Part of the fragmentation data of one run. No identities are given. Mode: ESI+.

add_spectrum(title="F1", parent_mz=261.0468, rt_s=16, peak_list={80.9497: 1, 82.9496: 1, 86.0628: 1, 90.9787: 2, 116.0711: 2, 125.0706: 1, 128.0686: 1, 130.0844: 1, 132.0715: 2, 147.1121: 1, 149.9789: 1, 150.0069: 2, 152.0306: 1, 155.0630: 1, 167.0841: 1, 169.1019: 1, 173.0953: 1, 191.9824: 2, 201.9310: 2, 204.0805: 1, 214.0047: 3, 234.0610: 2, 244.0754: 1, 244.1192: 1, 257.9084: 2, 259.1281: 1, 261.0465: 100})

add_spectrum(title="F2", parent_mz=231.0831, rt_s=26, peak_list={85.0469: 7, 86.0983: 6, 87.0586: 8, 100.0763: 23, 112.9521: 8, 116.0688: 7, 126.0519: 7, 130.0278: 5, 132.1060: 6, 136.0662: 6, 138.0965: 8, 157.9792: 6, 162.9650: 9, 165.1049: 8, 169.0897: 6, 176.0203: 8, 184.1093: 6, 186.0183: 6, 186.1100: 6, 186.1267: 6, 190.0516: 6, 195.0727: 8, 197.0885: 6, 202.9842: 5, 213.0932: 5, 214.1019: 15, 215.1042: 20, 231.0830: 100})

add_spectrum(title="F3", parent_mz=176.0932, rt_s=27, peak_list={84.0454: 8, 84.9602: 6, 85.0510: 3, 85.0836: 4, 92.9542: 8, 101.0608: 4, 102.9739: 6, 104.0130: 5, 113.0728: 13, 118.0875: 18, 119.0883: 5, 129.1038: 21, 130.0484: 16, 130.0858: 58, 130.1255: 10, 130.9632: 4, 130.9987: 4, 133.0300: 4, 137.0446: 5, 148.9757: 4, 149.0081: 6, 154.8143: 5, 158.0458: 10, 158.9976: 4, 159.0751: 52, 161.0747: 14, 167.0236: 4, 176.0922: 100})

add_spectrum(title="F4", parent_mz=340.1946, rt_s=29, peak_list={86.0978: 33, 121.0290: 3, 121.0652: 3, 132.1021: 100, 133.1057: 10, 137.0228: 3, 143.0353: 3, 159.0253: 8, 205.1098: 4, 244.1311: 4, 311.0646: 4, 313.2165: 4})

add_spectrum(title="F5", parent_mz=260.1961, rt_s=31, peak_list={84.0683: 9, 84.0840: 11, 86.0972: 48, 87.0834: 9, 101.1086: 22, 117.0519: 9, 119.0833: 11, 129.0772: 9, 132.1034: 100, 137.0425: 11, 143.1221: 16, 147.0778: 20, 148.0609: 11, 176.1016: 13, 178.0236: 14, 181.0285: 11, 190.9991: 12, 193.9757: 10, 208.0906: 10, 211.0885: 10, 222.0031: 11, 227.0590: 17, 227.1348: 12, 230.0703: 15, 243.0925: 22, 243.1229: 15, 244.1132: 16, 260.1942: 69})

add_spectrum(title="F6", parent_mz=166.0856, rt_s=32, peak_list={119.0522: 4, 120.0817: 100, 121.0829: 7, 123.0443: 15, 131.0471: 8, 147.0435: 3, 166.0849: 78})

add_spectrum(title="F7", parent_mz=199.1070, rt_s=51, peak_list={84.0466: 8, 103.0831: 7, 111.0957: 8, 112.0959: 7, 137.1037: 10, 139.0831: 6, 140.0705: 5, 144.0913: 12, 145.0335: 10, 150.0941: 8, 152.9827: 5, 154.9630: 4, 156.9783: 6, 158.0655: 6, 159.9681: 6, 161.0114: 8, 163.0462: 10, 172.0768: 9, 175.0425: 13, 178.0625: 10, 181.0597: 7, 181.0973: 12, 181.1358: 12, 183.1043: 6, 195.0139: 7, 199.1047: 100})

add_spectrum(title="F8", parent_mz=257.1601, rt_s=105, peak_list={84.0818: 12, 86.0980: 35, 87.1005: 15, 112.0506: 29, 115.0875: 13, 126.0480: 14, 128.0839: 15, 132.1076: 14, 133.0297: 30, 133.0958: 13, 151.1258: 16, 157.0727: 12, 161.0450: 12, 171.0973: 13, 177.1015: 15, 178.0857: 14, 197.1283: 14, 198.1116: 76, 200.1263: 13, 211.0878: 17, 211.1346: 15, 228.1786: 16, 237.1703: 15, 238.0671: 13, 238.1161: 12, 240.1370: 14, 243.1121: 16, 257.1579: 100})

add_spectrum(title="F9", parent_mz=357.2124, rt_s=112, peak_list={86.0960: 37, 114.0557: 46, 116.0688: 38, 129.1028: 25, 132.1039: 35, 133.0616: 25, 147.0780: 31, 155.0835: 17, 169.1033: 14, 181.0971: 53, 183.1484: 15, 187.1068: 36, 203.1044: 16, 209.0916: 51, 211.1438: 18, 213.1247: 23, 226.1138: 15, 242.1490: 21, 244.1281: 90, 273.0958: 19, 325.1743: 24, 339.2018: 40, 340.1864: 72, 347.7039: 18, 355.1536: 17, 355.1821: 28, 355.6848: 16, 357.2094: 100})

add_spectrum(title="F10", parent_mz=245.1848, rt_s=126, peak_list={85.0295: 9, 85.0447: 5, 86.0979: 100, 96.0846: 5, 118.0723: 3, 120.0799: 4, 129.0994: 5, 130.0499: 3, 132.1021: 25, 133.1027: 4, 137.0607: 4, 173.0644: 4, 185.1277: 7, 196.0594: 3, 198.1125: 3, 199.1806: 9, 224.1247: 3, 226.0507: 3, 227.1107: 10, 228.1552: 5, 245.1833: 82})

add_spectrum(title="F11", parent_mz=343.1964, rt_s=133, peak_list={86.0985: 23, 116.0720: 34, 153.0639: 14, 165.1021: 10, 184.1054: 9, 212.1025: 18, 215.1039: 10, 227.1361: 11, 227.1793: 14, 229.1534: 86, 239.1419: 33, 243.0775: 11, 246.0427: 29, 258.0434: 25, 267.1368: 17, 284.1632: 10, 294.0455: 43, 295.0476: 10, 306.0469: 100, 307.0497: 10, 309.1420: 78, 310.1467: 9, 324.1909: 15, 325.1855: 9, 326.1711: 93, 327.1716: 19, 341.1763: 10, 343.1941: 100})

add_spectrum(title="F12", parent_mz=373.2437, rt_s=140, peak_list={84.0462: 21, 84.0827: 31, 86.0982: 43, 116.0707: 58, 117.0751: 22, 129.1043: 44, 132.1030: 99, 151.0492: 28, 196.1451: 39, 197.1288: 55, 214.1536: 28, 225.1251: 21, 231.0684: 20, 231.1293: 21, 241.0766: 25, 242.0735: 22, 242.1568: 26, 243.0818: 37, 247.1109: 28, 311.1490: 19, 312.1581: 34, 355.2382: 72, 356.2244: 34, 371.1456: 32, 371.1903: 23, 371.2339: 52, 371.7105: 23, 373.2390: 100})

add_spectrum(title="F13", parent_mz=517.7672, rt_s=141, peak_list={84.0468: 4, 86.0982: 6, 101.0721: 6, 110.0715: 5, 116.0692: 12, 127.0887: 4, 133.0605: 7, 166.0989: 7, 182.0806: 5, 183.1457: 4, 187.1057: 6, 203.1257: 5, 217.1172: 4, 230.1121: 100, 231.1140: 9, 239.1126: 11, 257.1652: 6, 279.1323: 10, 334.1422: 5, 354.1355: 4, 370.2013: 4, 403.2125: 7, 482.1890: 10, 515.2099: 6, 515.2717: 7, 515.3122: 6, 516.2422: 6, 517.7619: 9})

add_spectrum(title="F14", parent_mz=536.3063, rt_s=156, peak_list={86.0979: 4, 116.0740: 4, 173.1278: 4, 183.1118: 10, 211.1059: 21, 213.1226: 100, 214.1271: 8, 215.1417: 5, 219.1077: 4, 279.1685: 4, 280.1721: 3, 293.1508: 3, 307.1697: 5, 315.0747: 4, 323.1448: 3, 324.1883: 12, 393.2147: 3, 454.2425: 4, 534.2502: 5, 534.3036: 10, 534.7935: 4, 536.2988: 14})

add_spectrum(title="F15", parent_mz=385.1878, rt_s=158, peak_list={86.0994: 39, 116.0733: 35, 123.0561: 57, 124.0566: 17, 127.0875: 34, 128.0645: 14, 136.0773: 16, 143.1168: 18, 155.0811: 29, 163.1133: 12, 164.0721: 17, 168.0895: 16, 182.0798: 14, 183.1191: 14, 194.1202: 20, 199.1232: 22, 213.1245: 14, 229.1149: 16, 229.1504: 14, 240.1683: 34, 263.1356: 42, 264.1396: 14, 268.1657: 40, 269.1755: 18, 272.1230: 16, 370.1698: 13, 383.1983: 33, 385.1853: 100})

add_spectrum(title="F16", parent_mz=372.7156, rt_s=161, peak_list={86.0987: 100, 116.0691: 34, 128.0745: 5, 129.0992: 6, 132.1016: 36, 136.0772: 5, 140.1079: 5, 183.1098: 7, 197.1236: 11, 199.1087: 8, 211.1564: 6, 215.1374: 13, 227.1389: 5, 228.1227: 6, 230.1143: 7, 241.1253: 16, 243.1328: 32, 245.1842: 9, 261.1514: 6, 285.1651: 5, 286.1532: 15, 291.1856: 5, 307.1657: 11, 312.1647: 9, 324.1938: 7, 329.1918: 11, 330.1888: 8, 371.1039: 5})

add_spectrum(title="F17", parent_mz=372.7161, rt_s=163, peak_list={86.0978: 100, 87.1016: 19, 116.0715: 29, 120.0824: 12, 132.1017: 51, 133.1060: 6, 135.0795: 7, 193.0973: 7, 197.1314: 6, 201.1358: 13, 217.1205: 6, 230.1132: 7, 233.1260: 14, 241.0835: 7, 241.1296: 14, 243.1335: 6, 244.1301: 9, 245.1870: 12, 257.1251: 13, 258.1580: 6, 269.1224: 6, 279.1295: 9, 291.1979: 9, 301.1739: 6, 303.1767: 10, 329.1977: 16, 330.1919: 13, 371.1587: 18})

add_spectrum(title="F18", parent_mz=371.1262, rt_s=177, peak_list={116.0698: 6, 148.0741: 21, 149.0776: 4, 157.1010: 4, 166.0863: 100, 167.0909: 7, 168.1014: 3, 177.1120: 4, 198.1090: 4, 200.0403: 5, 208.0571: 4, 215.1366: 6, 228.0328: 14, 229.1597: 3, 245.1516: 4, 256.1720: 3, 273.1570: 10, 291.1667: 56, 292.1673: 7, 369.1378: 4, 369.1841: 3})

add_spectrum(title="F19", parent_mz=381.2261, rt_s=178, peak_list={86.0977: 19, 116.0735: 10, 120.0815: 4, 131.0891: 5, 132.0972: 6, 147.1169: 32, 171.0712: 5, 176.0739: 5, 180.0996: 9, 183.1180: 5, 193.1200: 66, 194.1218: 6, 213.1223: 11, 214.1294: 5, 237.1132: 6, 249.1216: 9, 262.1595: 7, 263.1706: 5, 287.1905: 5, 325.1731: 5, 363.2138: 100, 364.2162: 19, 365.1796: 5, 367.2114: 7, 379.1860: 8, 379.2289: 11, 379.6711: 6, 381.2293: 12})

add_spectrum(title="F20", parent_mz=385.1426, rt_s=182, peak_list={120.0815: 3, 124.0758: 7, 180.1013: 82, 181.1052: 8, 303.1690: 100, 304.1730: 17})

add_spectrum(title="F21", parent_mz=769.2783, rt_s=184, peak_list={116.0732: 9, 180.1016: 71, 213.1229: 4, 230.1633: 4, 244.1298: 4, 245.1203: 5, 268.1237: 4, 303.1698: 100, 304.1714: 23, 305.1855: 6, 325.0903: 4, 341.1941: 5, 378.1873: 6, 385.1450: 10, 386.1535: 6, 388.1862: 12, 410.1671: 32, 411.1719: 8, 412.1817: 4, 441.0974: 5, 447.2222: 4, 605.3304: 15, 606.3380: 11, 687.2984: 11, 689.3391: 5, 743.3114: 4, 766.3537: 5, 767.3306: 4})

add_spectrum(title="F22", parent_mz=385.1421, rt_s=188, peak_list={116.0716: 12, 120.0807: 5, 124.0757: 14, 126.0559: 9, 179.0951: 4, 180.1013: 100, 181.1050: 6, 245.1295: 5, 273.1263: 6, 303.1693: 76, 304.1735: 18})

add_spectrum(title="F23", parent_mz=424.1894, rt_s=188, peak_list={116.0693: 10, 120.0802: 6, 124.0745: 7, 168.1394: 10, 179.0934: 4, 180.1008: 87, 181.1042: 9, 196.1310: 14, 197.0577: 4, 223.0961: 3, 236.0572: 5, 279.1786: 4, 299.1113: 6, 303.1696: 100, 304.1683: 15, 310.1758: 11, 311.1787: 3, 341.1091: 4, 351.2409: 4, 359.1269: 5, 377.1381: 14, 381.2244: 7, 408.2153: 6, 409.1652: 4, 412.7192: 3, 422.1707: 8, 422.2266: 8, 424.1921: 4})

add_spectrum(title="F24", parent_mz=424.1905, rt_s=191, peak_list={86.0960: 7, 120.0863: 4, 124.0767: 16, 180.0617: 6, 180.1019: 89, 181.1059: 5, 196.1272: 5, 207.1164: 4, 211.1473: 5, 218.0492: 7, 262.1207: 4, 280.1350: 5, 281.1282: 6, 303.1691: 100, 304.1721: 12, 308.1224: 4, 327.1280: 22, 359.1268: 4, 361.1358: 6, 377.1412: 8, 379.1374: 5, 387.2509: 5, 404.2470: 6, 422.1639: 4, 422.2144: 6, 422.2563: 6, 422.2840: 6, 424.1841: 60})

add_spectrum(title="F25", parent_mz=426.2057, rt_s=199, peak_list={120.0812: 5, 180.1017: 100, 181.1047: 10, 305.1850: 47, 306.1896: 6, 371.2542: 6, 389.2673: 3, 424.1856: 26, 426.2040: 5})

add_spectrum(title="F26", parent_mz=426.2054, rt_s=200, peak_list={95.0849: 6, 119.0859: 3, 120.0816: 4, 126.0918: 4, 169.1003: 3, 180.1013: 100, 181.1048: 7, 211.1453: 4, 235.1709: 4, 253.1948: 6, 270.1974: 3, 271.1661: 3, 271.2060: 4, 305.1852: 45, 306.1832: 8, 310.2034: 3, 327.1280: 3, 335.2368: 6, 353.2475: 12, 371.2548: 21, 372.2653: 4, 388.2055: 3, 389.2717: 22, 390.2724: 7, 407.2802: 4, 424.1856: 13})

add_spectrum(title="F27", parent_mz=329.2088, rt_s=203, peak_list={81.0709: 17, 86.0980: 20, 116.0730: 42, 119.0858: 19, 120.0434: 15, 121.1022: 19, 135.1166: 25, 144.0918: 16, 146.9807: 14, 147.1161: 22, 157.1009: 16, 159.1169: 25, 161.0965: 19, 171.1209: 24, 173.0998: 14, 186.1437: 17, 187.0723: 15, 197.1323: 25, 257.7708: 14, 259.1316: 14, 274.8404: 19, 283.2097: 15, 287.1300: 17, 295.0975: 21, 300.1920: 33, 311.1967: 21, 327.1870: 15, 329.2062: 100})

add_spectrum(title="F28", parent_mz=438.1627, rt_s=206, peak_list={120.0807: 15, 147.1193: 13, 162.0905: 15, 180.1003: 20, 183.1487: 20, 199.1478: 21, 211.1149: 13, 211.1448: 46, 227.0733: 14, 229.1541: 50, 239.1814: 16, 271.2067: 14, 279.1721: 19, 303.1666: 19, 323.0925: 20, 326.2019: 52, 326.2323: 18, 334.1324: 16, 346.0750: 15, 378.0983: 27, 405.2667: 17, 420.1465: 51, 421.1526: 20, 435.2425: 22, 436.1520: 16, 436.2037: 16, 436.2426: 24, 438.1641: 100})

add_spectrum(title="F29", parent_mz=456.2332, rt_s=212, peak_list={116.0709: 100, 117.0729: 6, 129.1035: 15, 147.1218: 5, 151.1080: 6, 180.1013: 5, 182.1170: 13, 196.0931: 5, 197.1295: 7, 213.1175: 5, 214.1083: 11, 215.1385: 7, 216.1403: 7, 219.1363: 5, 227.1712: 6, 253.2014: 6, 263.1406: 10, 282.0649: 5, 291.1892: 5, 313.1709: 7, 341.1690: 28, 360.1845: 9, 417.2282: 6, 436.6866: 6, 453.2173: 13, 454.2325: 7, 454.2818: 5, 456.2278: 21})

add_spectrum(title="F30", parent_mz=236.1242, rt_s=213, peak_list={81.0380: 18, 124.0330: 5, 128.0641: 11, 129.0582: 13, 131.0901: 11, 152.0090: 16, 152.0379: 6, 153.0524: 11, 153.0945: 14, 156.0797: 12, 178.1245: 19, 181.9610: 6, 183.0710: 10, 196.1419: 9, 197.1517: 17, 202.0781: 13, 205.0601: 13, 208.0429: 10, 214.1064: 12, 217.1725: 14, 220.1297: 12, 231.1610: 11, 234.0614: 30, 236.1216: 100})

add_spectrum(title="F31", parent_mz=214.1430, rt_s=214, peak_list={81.0681: 2, 83.0862: 2, 98.9908: 3, 99.0805: 3, 114.0560: 2, 114.0927: 2, 116.0310: 2, 116.0714: 51, 118.0767: 2, 133.1016: 2, 136.0473: 2, 143.9986: 3, 163.0887: 2, 167.0811: 2, 168.1395: 6, 170.1229: 2, 179.0831: 5, 179.1214: 2, 191.0617: 4, 191.9938: 2, 194.0845: 2, 195.1374: 2, 196.1234: 4, 202.0900: 2, 203.0548: 2, 203.0965: 6, 210.0902: 3, 214.1416: 100})

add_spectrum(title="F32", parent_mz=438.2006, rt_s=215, peak_list={86.0964: 5, 153.1037: 3, 174.0679: 5, 183.1524: 7, 194.0687: 5, 210.1144: 5, 215.1444: 5, 225.1605: 8, 229.1543: 10, 255.1673: 3, 260.1353: 4, 265.1523: 4, 295.1385: 10, 304.1640: 4, 321.1599: 6, 326.2083: 5, 341.1447: 14, 342.1509: 4, 367.2327: 3, 395.1217: 3, 401.2399: 4, 403.2422: 6, 418.1707: 5, 418.7118: 4, 421.2512: 4, 436.2320: 8, 436.5020: 4, 438.2010: 100})

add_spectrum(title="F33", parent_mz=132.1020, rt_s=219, peak_list={86.0977: 100, 100.9906: 10, 105.0643: 5, 132.1036: 63})

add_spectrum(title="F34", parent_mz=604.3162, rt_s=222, peak_list={86.0977: 6, 104.0531: 7, 120.0797: 9, 138.0918: 4, 168.1043: 4, 180.1000: 4, 201.1061: 8, 213.1214: 4, 217.1353: 18, 229.1537: 60, 230.1369: 4, 230.1527: 5, 245.1275: 20, 246.1322: 4, 247.0881: 6, 321.1840: 5, 325.2082: 4, 344.1687: 5, 346.1919: 4, 358.1551: 9, 359.1655: 8, 360.2014: 4, 371.1880: 4, 376.1715: 8, 466.2273: 7, 587.3264: 4, 602.7993: 5, 604.3179: 100})

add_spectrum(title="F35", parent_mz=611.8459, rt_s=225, peak_list={89.0724: 16, 120.0841: 9, 129.1026: 26, 172.1075: 13, 183.0742: 7, 197.1357: 8, 200.1039: 43, 226.1555: 24, 229.1527: 100, 230.1545: 20, 285.1584: 10, 304.1655: 8, 331.1602: 7, 342.1842: 10, 359.1579: 7, 367.1606: 15, 466.2241: 8, 468.2465: 9, 469.2596: 7, 485.2466: 7, 512.2960: 36, 512.7985: 17, 583.3578: 11, 585.3079: 11, 591.3270: 10, 609.3268: 15, 610.3195: 13, 611.8432: 62})

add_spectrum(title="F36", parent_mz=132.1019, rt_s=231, peak_list={86.0977: 100, 90.9427: 9, 132.1001: 71})

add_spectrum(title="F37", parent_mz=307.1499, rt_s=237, peak_list={76.0266: 11, 91.0544: 19, 129.0674: 13, 148.9821: 13, 158.1026: 11, 185.1339: 12, 187.9271: 12, 191.0483: 13, 193.0461: 14, 196.0939: 22, 199.1227: 11, 207.1021: 13, 209.1174: 16, 215.0465: 12, 229.0844: 11, 247.1701: 12, 253.1912: 12, 261.0978: 14, 264.1255: 16, 275.0855: 14, 278.0770: 11, 282.6869: 14, 283.1933: 15, 287.2195: 10, 290.1284: 25, 300.0788: 10, 305.1963: 10, 307.1478: 100})

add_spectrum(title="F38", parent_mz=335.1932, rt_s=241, peak_list={116.0727: 4, 130.0753: 3, 138.0541: 11, 161.1373: 2, 171.0812: 3, 176.0753: 2, 179.2106: 3, 188.1003: 3, 201.0749: 3, 206.0489: 2, 214.1630: 3, 215.1003: 3, 222.1172: 4, 233.8096: 3, 238.1380: 21, 239.0700: 3, 240.1347: 2, 258.1963: 4, 264.1518: 3, 273.1112: 3, 287.1225: 3, 294.1452: 3, 299.2007: 4, 324.1450: 11, 325.1501: 5, 333.0995: 3, 333.1703: 10, 335.1909: 100})

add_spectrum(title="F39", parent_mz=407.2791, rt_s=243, peak_list={145.0986: 9, 147.1167: 10, 169.0884: 12, 171.1200: 9, 179.1071: 13, 195.1403: 9, 201.1611: 10, 213.1578: 11, 225.1641: 28, 239.1809: 14, 253.1933: 12, 335.2349: 24, 351.2310: 16, 353.2473: 90, 354.2498: 16, 355.2021: 9, 355.2617: 19, 369.2415: 31, 370.2477: 9, 371.2556: 100, 372.2611: 20, 387.2516: 25, 388.2585: 16, 389.2693: 85, 390.2733: 31, 405.2173: 14, 405.2602: 39, 407.2833: 58})

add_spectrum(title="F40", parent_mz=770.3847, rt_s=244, peak_list={120.0824: 56, 180.0951: 38, 205.1050: 38, 207.0792: 29, 212.1009: 68, 213.1303: 30, 229.1524: 29, 326.1749: 33, 342.2057: 67, 365.1915: 41, 382.2052: 35, 391.2083: 29, 425.1685: 33, 461.2533: 34, 464.1984: 28, 482.1933: 31, 501.2809: 34, 563.7545: 30, 627.2521: 28, 667.8481: 35, 692.3282: 59, 693.3292: 28, 694.3373: 28, 735.3488: 87, 736.3260: 53, 737.3644: 40, 768.3906: 33, 770.3766: 100})

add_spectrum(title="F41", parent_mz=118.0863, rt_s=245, peak_list={107.5271: 13, 118.0866: 100})

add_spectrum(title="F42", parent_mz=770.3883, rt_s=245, peak_list={131.0851: 16, 180.1013: 39, 211.1085: 18, 212.1011: 36, 229.1428: 17, 260.1101: 19, 311.2263: 19, 316.1898: 17, 326.1714: 26, 329.1931: 23, 351.2148: 21, 354.1452: 38, 374.2741: 19, 381.1720: 18, 397.1796: 20, 399.2282: 19, 484.2036: 17, 524.2352: 18, 585.3154: 22, 659.3204: 18, 667.3405: 24, 686.3708: 17, 692.3471: 18, 706.9626: 18, 735.3525: 40, 766.9338: 26, 767.4009: 20, 770.3791: 100})

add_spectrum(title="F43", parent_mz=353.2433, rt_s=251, peak_list={81.0714: 11, 95.0857: 11, 107.0866: 10, 125.0750: 7, 133.1008: 17, 135.1203: 7, 141.0885: 10, 143.0856: 8, 151.0752: 11, 155.0317: 7, 157.1007: 14, 209.1244: 16, 211.1482: 9, 219.1727: 7, 227.1453: 8, 262.2130: 7, 275.1337: 8, 276.2092: 8, 280.0945: 7, 293.1935: 7, 299.1996: 9, 333.2117: 7, 335.1846: 7, 335.2059: 7, 337.2466: 8, 346.1551: 7, 351.2100: 12, 353.2451: 100})

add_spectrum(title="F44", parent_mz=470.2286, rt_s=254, peak_list={213.0986: 6, 267.1180: 4, 284.1283: 4, 293.2080: 3, 317.1475: 6, 345.1435: 100, 346.1434: 11, 347.1580: 4, 429.2630: 4, 456.2457: 4, 467.2710: 7, 468.2724: 3, 470.2277: 18})

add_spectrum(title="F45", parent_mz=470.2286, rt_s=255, peak_list={119.0850: 4, 167.0693: 3, 172.1192: 3, 196.1329: 3, 197.1048: 3, 199.1253: 7, 213.1000: 8, 213.1344: 3, 235.1725: 5, 243.1706: 4, 282.1157: 4, 285.1203: 3, 287.1979: 3, 303.0485: 4, 304.0469: 5, 311.2001: 4, 317.1416: 6, 318.1465: 4, 345.1451: 100, 346.1455: 17, 348.7054: 4, 363.2949: 4, 454.2235: 3, 467.2598: 9, 467.3048: 7, 468.2917: 6, 468.3264: 5, 470.2290: 49})

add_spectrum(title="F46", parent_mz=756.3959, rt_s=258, peak_list={97.1033: 26, 116.0759: 23, 136.0748: 45, 166.0908: 31, 180.1079: 24, 181.1002: 19, 214.1158: 25, 215.1025: 21, 215.1329: 20, 217.1225: 27, 272.1632: 18, 273.1944: 20, 284.1313: 22, 335.2057: 19, 347.1441: 38, 391.1935: 20, 432.2437: 73, 433.2425: 19, 451.2361: 22, 462.2507: 19, 502.7317: 23, 604.8973: 22, 655.4008: 18, 675.4310: 19, 753.3776: 31, 753.4110: 37, 754.3785: 23, 756.3939: 100})

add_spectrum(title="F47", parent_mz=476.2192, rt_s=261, peak_list={116.0709: 18, 117.0361: 42, 143.0782: 7, 163.1105: 8, 180.1014: 8, 186.0967: 18, 194.1149: 6, 213.1245: 15, 214.0613: 7, 214.0885: 100, 215.0908: 7, 217.2079: 6, 279.1357: 11, 353.2529: 6, 361.1547: 53, 361.2104: 6, 369.1894: 6, 431.1772: 6, 443.2758: 7, 456.2545: 10, 458.2979: 7, 459.2615: 8, 463.2469: 8, 473.2208: 6, 473.2561: 9, 474.1845: 7, 474.2424: 9, 476.2182: 12})

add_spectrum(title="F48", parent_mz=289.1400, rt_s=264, peak_list={81.0690: 11, 100.0757: 14, 118.0881: 8, 131.0533: 16, 132.0618: 10, 137.1033: 14, 142.0879: 13, 143.0823: 22, 159.0240: 13, 176.0699: 10, 177.0932: 10, 187.0785: 9, 196.1264: 10, 199.0953: 13, 203.0257: 9, 228.2298: 10, 231.1365: 9, 233.8754: 10, 239.0588: 10, 252.0115: 9, 255.1532: 12, 257.0646: 10, 268.1286: 10, 270.1978: 13, 275.2653: 9, 282.1688: 11, 284.1937: 11, 289.1374: 100})

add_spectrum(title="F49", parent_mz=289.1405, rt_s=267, peak_list={86.1003: 12, 99.0277: 11, 122.1042: 11, 129.0864: 14, 140.0000: 13, 140.0582: 13, 142.0760: 11, 151.1096: 11, 157.1055: 18, 199.0570: 12, 199.1280: 29, 205.1216: 12, 229.1007: 12, 240.1192: 12, 245.1431: 13, 249.0951: 14, 252.2302: 13, 253.1112: 11, 260.1145: 16, 267.0992: 12, 270.2463: 21, 271.2413: 13, 274.1691: 13, 276.1254: 12, 278.2030: 12, 280.0856: 13, 281.1575: 11, 289.1437: 100})

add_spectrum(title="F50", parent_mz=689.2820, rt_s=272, peak_list={119.0838: 3, 124.0732: 4, 180.1020: 70, 181.1074: 6, 226.1134: 3, 239.1224: 6, 249.1463: 3, 287.1196: 4, 287.1432: 4, 299.1364: 100, 300.1423: 12, 301.1187: 6, 303.1708: 21, 304.1742: 5, 305.1865: 10, 333.1936: 3, 353.2491: 7, 371.2616: 4, 379.0963: 9, 397.1045: 33, 398.1096: 7, 464.2150: 14, 562.1898: 6, 589.2988: 15, 591.3178: 35, 592.3248: 7, 671.2776: 3, 687.2652: 5})

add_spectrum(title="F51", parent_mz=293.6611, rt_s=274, peak_list={117.0712: 7, 157.0210: 9, 160.1228: 7, 165.1245: 8, 171.1165: 11, 175.0259: 9, 176.0791: 14, 178.1125: 7, 182.0939: 19, 194.0948: 7, 205.1030: 8, 214.1107: 35, 223.1161: 100, 232.1216: 74, 233.1163: 9, 235.1440: 8, 241.1278: 44, 241.8155: 8, 244.1284: 17, 245.1443: 7, 246.1201: 8, 250.1239: 11, 253.1366: 17, 253.1901: 8, 259.1294: 10, 271.1501: 13, 273.1469: 7, 275.0358: 7})

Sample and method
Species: Mus musculus
Instrument: maXis
Preparation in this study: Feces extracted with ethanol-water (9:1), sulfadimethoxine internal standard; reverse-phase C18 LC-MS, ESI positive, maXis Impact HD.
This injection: method: reverse phase C18, ESI positive, maXis Impact HD; treatment: high-fat diet; material: feces; strain: FVB; time: 5 months; extract: ethanol-water (9:1); antibiotics: none; health: NASH driven HCC, TGFbrko
Title: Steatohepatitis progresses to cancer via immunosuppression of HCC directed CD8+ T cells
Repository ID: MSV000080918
